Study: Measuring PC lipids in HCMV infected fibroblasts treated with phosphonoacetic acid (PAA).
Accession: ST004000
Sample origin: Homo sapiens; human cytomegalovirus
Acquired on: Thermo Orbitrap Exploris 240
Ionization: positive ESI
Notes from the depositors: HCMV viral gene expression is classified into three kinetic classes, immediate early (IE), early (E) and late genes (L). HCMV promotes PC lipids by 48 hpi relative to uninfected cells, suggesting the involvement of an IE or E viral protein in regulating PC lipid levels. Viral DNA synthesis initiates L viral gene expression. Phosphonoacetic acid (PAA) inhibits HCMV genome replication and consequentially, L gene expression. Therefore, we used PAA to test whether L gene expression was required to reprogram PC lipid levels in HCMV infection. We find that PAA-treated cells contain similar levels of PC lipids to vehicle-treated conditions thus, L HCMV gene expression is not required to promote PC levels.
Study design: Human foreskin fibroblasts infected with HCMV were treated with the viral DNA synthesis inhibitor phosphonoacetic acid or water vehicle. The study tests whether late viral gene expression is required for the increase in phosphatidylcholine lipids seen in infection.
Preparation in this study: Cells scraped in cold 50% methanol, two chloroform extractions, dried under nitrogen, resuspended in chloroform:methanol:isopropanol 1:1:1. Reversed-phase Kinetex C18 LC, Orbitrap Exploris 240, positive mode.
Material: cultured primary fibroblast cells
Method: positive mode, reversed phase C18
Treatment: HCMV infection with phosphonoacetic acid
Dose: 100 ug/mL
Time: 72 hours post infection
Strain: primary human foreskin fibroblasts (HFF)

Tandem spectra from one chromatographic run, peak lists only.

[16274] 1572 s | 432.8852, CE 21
mzs <- c(98.984, 111.070, 211.226, 239.234, 259.792, 432.885)
intensities <- c(999, 330, 320, 281, 284, 557)

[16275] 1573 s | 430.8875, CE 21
mzs <- c(59.957, 79.096, 98.984, 158.964, 196.891, 202.078, 203.085, 363.248, 383.657, 430.886)
intensities <- c(133, 152, 260, 697, 168, 999, 197, 160, 159, 182)

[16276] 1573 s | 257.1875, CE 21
mzs <- c(150.865, 202.078, 203.083, 210.061, 257.187)
intensities <- c(99, 521, 129, 107, 999)

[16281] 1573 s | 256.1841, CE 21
mzs <- c(88.938, 194.009, 202.078, 211.074, 256.184)
intensities <- c(17, 110, 89, 13, 999)

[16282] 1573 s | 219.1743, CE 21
mzs <- c(98.912, 173.132, 202.078, 219.174)
intensities <- c(47, 51, 324, 999)

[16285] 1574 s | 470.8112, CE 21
mzs <- c(108.070, 181.227, 186.070, 202.078, 235.243, 274.181, 299.851, 463.162)
intensities <- c(187, 189, 173, 999, 196, 187, 172, 167)

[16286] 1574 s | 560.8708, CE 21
mzs <- c(60.903, 89.913, 108.087, 122.835, 158.964, 160.134, 162.153, 202.077, 203.085, 251.872, 349.284, 495.869)
intensities <- c(143, 154, 149, 153, 171, 138, 172, 999, 211, 146, 163, 168)

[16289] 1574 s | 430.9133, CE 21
mzs <- c(98.984, 103.105, 107.921, 117.064, 158.964, 202.078, 203.085, 208.954, 249.837, 285.928, 321.900, 344.974)
intensities <- c(370, 216, 175, 220, 718, 999, 193, 254, 164, 164, 166, 182)

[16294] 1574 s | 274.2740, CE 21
mzs <- c(69.030, 102.971, 119.094, 133.056, 138.073, 151.191, 164.111, 164.878, 202.077, 274.274)
intensities <- c(148, 138, 110, 135, 136, 132, 129, 118, 858, 999)

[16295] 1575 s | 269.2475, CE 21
mzs <- c(55.020, 64.978, 72.921, 201.246, 202.078, 206.772, 269.247)
intensities <- c(203, 185, 187, 170, 999, 155, 599)

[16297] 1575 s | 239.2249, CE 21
mzs <- c(57.070, 77.889, 88.068, 89.060, 102.128, 115.929, 222.801)
intensities <- c(370, 324, 333, 494, 999, 320, 407)

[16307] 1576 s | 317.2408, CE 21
mzs <- c(65.991, 73.927, 102.128, 114.871, 120.842, 230.215)
intensities <- c(219, 245, 999, 219, 203, 215)

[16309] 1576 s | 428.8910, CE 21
mzs <- c(73.047, 74.962, 98.984, 137.119, 359.028)
intensities <- c(552, 450, 650, 431, 999)

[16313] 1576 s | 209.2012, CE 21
mzs <- c(115.904, 167.201, 169.985, 209.201)
intensities <- c(14, 17, 15, 999)

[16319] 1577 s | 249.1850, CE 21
mzs <- c(78.008, 103.984, 193.052, 202.144, 203.085, 208.044, 249.184)
intensities <- c(108, 93, 101, 118, 999, 101, 911)

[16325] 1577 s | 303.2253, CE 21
mzs <- c(52.031, 68.987, 102.128, 128.846, 137.897, 174.029)
intensities <- c(218, 229, 999, 202, 262, 250)

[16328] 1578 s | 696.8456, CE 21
mzs <- c(102.128, 110.064, 158.965, 165.930, 264.878, 405.114, 438.158)
intensities <- c(776, 876, 999, 785, 797, 880, 910)

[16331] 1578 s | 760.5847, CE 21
mzs <- c(149.045, 187.849, 221.084, 239.096, 281.051, 287.287, 299.062, 300.062, 301.060, 316.129, 355.071, 356.073, 357.066, 359.030, 361.025, 415.037, 416.039, 417.033, 429.087, 431.087, 719.238)
intensities <- c(404, 208, 361, 198, 467, 213, 999, 454, 458, 196, 236, 224, 278, 357, 251, 217, 293, 336, 187, 250, 198)

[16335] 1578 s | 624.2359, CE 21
mzs <- c(82.954, 90.904, 221.085, 225.043, 239.095, 284.730, 295.103, 523.165, 585.154, 624.236)
intensities <- c(306, 361, 726, 414, 481, 365, 640, 308, 361, 999)

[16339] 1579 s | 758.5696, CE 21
mzs <- c(149.045, 157.990, 167.055, 203.085, 221.085, 225.043, 239.096, 281.051, 285.011, 295.104, 299.062, 300.061, 341.019, 355.070, 359.028, 400.983, 415.037, 416.038, 429.088, 430.089, 503.107, 504.108)
intensities <- c(231, 81, 107, 325, 261, 141, 165, 459, 101, 79, 999, 80, 229, 427, 505, 76, 392, 77, 367, 110, 279, 105)

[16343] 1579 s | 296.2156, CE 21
mzs <- c(59.055, 63.990, 90.977, 125.107, 203.085, 207.186, 258.295, 296.216)
intensities <- c(28, 27, 55, 220, 189, 408, 33, 999)

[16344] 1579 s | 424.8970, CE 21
mzs <- c(77.054, 158.964, 203.085, 207.920, 229.816, 234.195, 259.909, 265.024, 281.751, 288.922, 387.807, 424.896)
intensities <- c(156, 979, 999, 161, 135, 146, 134, 166, 145, 222, 133, 516)

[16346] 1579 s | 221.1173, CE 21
mzs <- c(90.977, 161.896, 193.121, 221.117)
intensities <- c(144, 41, 45, 999)

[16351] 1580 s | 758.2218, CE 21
mzs <- c(149.045, 152.055, 167.055, 172.904, 184.073, 221.084, 225.043, 239.094, 281.051, 299.062, 341.018, 344.977, 355.070, 359.028, 395.965, 415.038, 429.088, 503.107, 758.221)
intensities <- c(58, 23, 49, 23, 68, 70, 60, 76, 104, 311, 58, 30, 112, 135, 23, 126, 135, 88, 999)

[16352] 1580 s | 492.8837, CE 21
mzs <- c(55.984, 90.928, 102.128, 103.934, 146.880, 158.964, 202.205, 244.796, 386.071, 492.884)
intensities <- c(88, 66, 999, 80, 80, 252, 73, 73, 70, 226)

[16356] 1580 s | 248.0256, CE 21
mzs <- c(52.963, 77.955, 174.973, 248.026)
intensities <- c(99, 98, 205, 999)

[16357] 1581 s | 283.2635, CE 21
mzs <- c(104.090, 153.926, 245.001, 275.099, 283.263)
intensities <- c(244, 284, 325, 259, 999)

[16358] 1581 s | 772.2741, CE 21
mzs <- c(89.902, 222.022, 266.233, 505.856, 542.955, 772.277)
intensities <- c(303, 335, 331, 366, 328, 999)

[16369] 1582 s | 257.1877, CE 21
mzs <- c(53.014, 72.029, 109.041, 144.002, 177.129, 182.122, 195.013, 250.222, 257.188)
intensities <- c(50, 53, 40, 47, 46, 44, 51, 42, 999)

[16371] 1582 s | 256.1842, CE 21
mzs <- c(63.974, 69.103, 194.009, 203.085, 256.184)
intensities <- c(7, 7, 86, 39, 999)

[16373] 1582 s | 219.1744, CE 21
mzs <- c(86.087, 162.105, 177.091, 219.174)
intensities <- c(34, 31, 37, 999)

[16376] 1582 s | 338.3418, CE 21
mzs <- c(58.049, 105.891, 338.342)
intensities <- c(62, 58, 999)

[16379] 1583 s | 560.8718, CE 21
mzs <- c(158.964, 162.020, 163.889, 203.085, 221.157, 286.963, 560.872)
intensities <- c(280, 130, 176, 999, 160, 174, 272)

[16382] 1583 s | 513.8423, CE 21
mzs <- c(186.230, 223.066, 238.993, 243.721, 264.958, 272.778, 285.714, 373.067)
intensities <- c(805, 945, 999, 908, 772, 780, 791, 953)

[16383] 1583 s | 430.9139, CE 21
mzs <- c(60.079, 98.984, 106.929, 158.964, 185.922, 203.085, 208.953, 210.950, 212.848, 229.227, 355.416, 365.304, 388.297, 393.470, 401.014)
intensities <- c(174, 524, 177, 999, 159, 945, 256, 187, 181, 171, 209, 228, 176, 166, 164)

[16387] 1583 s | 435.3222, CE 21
mzs <- c(69.933, 78.081, 98.984, 118.845, 131.907, 160.975, 200.079, 236.946)
intensities <- c(726, 650, 999, 707, 730, 677, 673, 704)

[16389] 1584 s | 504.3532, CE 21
mzs <- c(62.967, 102.128, 196.895, 233.958, 254.158, 327.863, 504.350)
intensities <- c(282, 999, 298, 365, 351, 333, 389)

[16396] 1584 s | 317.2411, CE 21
mzs <- c(102.128, 102.926, 181.783, 183.832, 245.825, 292.138, 299.162)
intensities <- c(999, 171, 165, 174, 173, 187, 316)

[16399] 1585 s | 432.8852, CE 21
mzs <- c(98.984, 141.996, 282.283, 432.887)
intensities <- c(999, 445, 433, 541)

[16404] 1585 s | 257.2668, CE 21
mzs <- c(82.882, 99.086, 141.942, 257.267)
intensities <- c(17, 19, 19, 999)

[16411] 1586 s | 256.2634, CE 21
mzs <- c(194.009, 256.263)
intensities <- c(57, 999)

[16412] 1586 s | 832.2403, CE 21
mzs <- c(125.140, 149.045, 164.177, 175.817, 221.085, 225.043, 232.827, 281.051, 299.062, 333.655, 355.070, 359.029, 415.037, 529.545, 832.239)
intensities <- c(56, 68, 53, 64, 137, 92, 60, 111, 181, 59, 642, 83, 155, 62, 999)

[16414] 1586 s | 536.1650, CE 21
mzs <- c(71.881, 77.068, 199.173, 202.089, 238.844, 299.061, 322.400, 536.166)
intensities <- c(233, 229, 223, 356, 238, 525, 232, 999)

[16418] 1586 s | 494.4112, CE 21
mzs <- c(66.985, 89.045, 126.843, 212.848, 218.879, 303.015, 483.055)
intensities <- c(811, 831, 739, 999, 864, 860, 846)

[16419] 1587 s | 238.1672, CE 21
mzs <- c(54.895, 56.978, 81.106, 83.085, 131.086, 132.089, 147.973, 238.167)
intensities <- c(79, 61, 60, 61, 120, 203, 59, 999)

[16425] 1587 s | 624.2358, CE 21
mzs <- c(96.926, 158.964, 221.084, 239.095, 357.277, 369.121, 447.436, 510.074, 567.428, 624.236)
intensities <- c(329, 420, 451, 579, 373, 395, 367, 369, 388, 999)

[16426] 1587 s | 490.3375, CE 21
mzs <- c(88.112, 169.880, 198.828, 257.057, 360.114, 467.253)
intensities <- c(999, 572, 568, 559, 597, 540)

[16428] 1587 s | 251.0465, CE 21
mzs <- c(56.973, 56.978, 98.984, 141.966, 158.081, 174.992, 203.086, 223.075, 229.835, 251.047)
intensities <- c(57, 57, 166, 65, 56, 71, 79, 130, 61, 999)

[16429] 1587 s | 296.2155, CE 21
mzs <- c(76.001, 125.107, 137.985, 207.186, 208.189, 268.990, 281.054)
intensities <- c(336, 460, 326, 448, 999, 354, 631)

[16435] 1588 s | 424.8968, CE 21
mzs <- c(57.948, 145.953, 158.964, 203.085, 210.125, 288.922, 308.041, 353.807, 424.896)
intensities <- c(130, 117, 999, 740, 143, 285, 125, 130, 411)

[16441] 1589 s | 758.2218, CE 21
mzs <- c(91.057, 149.045, 167.055, 203.086, 221.083, 225.043, 239.095, 275.333, 281.052, 299.062, 341.017, 344.976, 355.069, 359.029, 415.037, 429.088, 475.157, 503.108, 596.009, 632.986, 681.082, 758.221)
intensities <- c(27, 77, 47, 108, 53, 57, 82, 29, 77, 294, 42, 26, 118, 176, 116, 133, 25, 111, 24, 25, 28, 999)

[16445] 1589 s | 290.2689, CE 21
mzs <- c(51.079, 54.813, 65.666, 69.799, 72.398, 72.643, 81.776, 89.691, 142.279, 176.298, 290.269)
intensities <- c(52, 60, 54, 57, 57, 69, 56, 60, 58, 56, 999)

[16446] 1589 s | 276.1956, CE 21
mzs <- c(74.911, 220.133, 234.185, 276.195)
intensities <- c(68, 145, 468, 999)

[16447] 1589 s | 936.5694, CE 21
mzs <- c(105.070, 133.086, 225.128, 226.203, 260.994, 526.247, 936.566)
intensities <- c(246, 196, 133, 122, 132, 140, 999)

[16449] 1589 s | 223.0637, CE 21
mzs <- c(79.879, 96.062, 149.024, 162.990, 171.889, 203.085, 223.064)
intensities <- c(103, 103, 277, 97, 91, 654, 999)

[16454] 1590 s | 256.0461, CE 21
mzs <- c(88.076, 194.009, 256.046)
intensities <- c(64, 586, 999)

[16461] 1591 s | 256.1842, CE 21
mzs <- c(88.076, 194.009, 256.184)
intensities <- c(15, 126, 999)

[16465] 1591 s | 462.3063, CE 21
mzs <- c(60.081, 102.128, 238.292, 355.957, 462.308)
intensities <- c(999, 240, 220, 199, 329)

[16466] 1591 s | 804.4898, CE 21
mzs <- c(89.060, 103.054, 105.070, 106.013, 133.086, 165.154, 286.976, 428.017, 441.458, 787.476, 804.486)
intensities <- c(98, 93, 152, 84, 187, 87, 88, 99, 112, 93, 999)

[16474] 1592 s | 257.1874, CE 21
mzs <- c(55.951, 110.857, 175.121, 194.009, 195.013, 226.189, 255.091, 257.188)
intensities <- c(23, 23, 21, 23, 51, 22, 28, 999)

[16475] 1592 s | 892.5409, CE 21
mzs <- c(105.070, 120.957, 125.846, 133.086, 144.895, 199.010, 301.142, 725.102, 726.505, 795.758, 844.544, 892.541)
intensities <- c(124, 67, 60, 221, 64, 62, 67, 74, 67, 76, 72, 999)

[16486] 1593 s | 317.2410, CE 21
mzs <- c(102.128, 105.933, 242.762, 299.162, 310.847)
intensities <- c(999, 168, 164, 586, 192)

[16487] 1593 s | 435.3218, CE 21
mzs <- c(67.915, 97.104, 100.917, 168.060, 197.002, 210.948, 388.329)
intensities <- c(990, 865, 999, 913, 955, 906, 959)
